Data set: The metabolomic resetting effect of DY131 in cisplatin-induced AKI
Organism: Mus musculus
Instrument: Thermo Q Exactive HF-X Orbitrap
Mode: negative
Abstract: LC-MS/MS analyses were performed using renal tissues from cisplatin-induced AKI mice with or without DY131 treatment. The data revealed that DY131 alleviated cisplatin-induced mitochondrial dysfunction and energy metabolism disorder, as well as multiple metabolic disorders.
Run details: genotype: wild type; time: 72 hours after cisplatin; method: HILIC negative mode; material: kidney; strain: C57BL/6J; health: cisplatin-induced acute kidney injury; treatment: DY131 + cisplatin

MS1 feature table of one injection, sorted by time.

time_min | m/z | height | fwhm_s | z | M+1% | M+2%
7.48 | 105.018 | 3.6e4 | 32 | - | - | -
7.48 | 483.042 | 3.6e4 | 6 | - | - | -
7.48 | 309.856 | 2.6e4 | 9 | - | - | -
7.48 | 465.032 | 2.5e4 | 5 | - | - | -
7.48 | 158.081 | 2.3e4 | 9 | - | - | -
7.48 | 297.152 | 2.1e4 | 14 | - | - | -
7.48 | 308.855 | 1.2e4 | 9 | - | - | -
7.50 | 693.118 | 1.5e5 | 4 | - | - | -
7.50 | 557.079 | 1.3e5 | 4 | - | - | -
7.50 | 501.053 | 1.2e5 | 4 | - | - | -
7.50 | 319.009 | 8.1e4 | 4 | - | - | -
7.50 | 528.052 | 6.6e4 | 9 | - | - | -
7.50 | 428.059 | 5.8e4 | 4 | - | - | -
7.50 | 191.019 | 5.8e4 | 26 | - | - | -
7.50 | 253.086 | 4.6e4 | 5 | - | - | -
7.50 | 424.032 | 4.5e4 | 4 | - | - | -
7.50 | 436.051 | 2.6e4 | 4 | - | - | -
7.50 | 306.857 | 2.6e4 | 9 | - | - | -
7.50 | 314.857 | 1.7e4 | 7 | - | - | -
7.52 | 231.968 | 7.6e4 | 5 | - | - | -
7.52 | 405.072 | 5.9e4 | 6 | - | - | -
7.52 | 288.949 | 4.9e4 | 14 | - | - | -
7.52 | 440.036 | 4.1e4 | 4 | - | - | -
7.52 | 310.855 | 2.2e4 | 9 | - | - | -
7.53 | 444.022 | 2.4e5 | 6 | - | - | -
7.53 | 422.024 | 1.1e5 | 5 | - | - | -
7.53 | 184.001 | 9.7e4 | 5 | - | - | -
7.55 | 129.055 | 8.7e4 | 34 | - | - | -
7.55 | 250.145 | 2.3e4 | 7 | - | - | -
7.56 | 176.916 | 2.1e5 | 3 | - | - | -
7.56 | 287.017 | 1.2e5 | 6 | - | - | -
7.56 | 79.956 | 8.6e4 | 6 | - | - | -
7.56 | 168.990 | 8.6e4 | 10 | - | - | -
7.56 | 726.022 | 7.0e4 | 5 | - | - | -
7.56 | 248.983 | 6.3e4 | 13 | - | - | -
7.56 | 297.243 | 2.6e4 | 11 | - | - | -
7.58 | 496.073 | 1.3e5 | 6 | - | - | -
7.58 | 328.940 | 1.0e5 | 6 | - | - | -
7.58 | 232.883 | 7.5e4 | 4 | - | - | -
7.58 | 166.050 | 6.3e4 | 12 | - | - | -
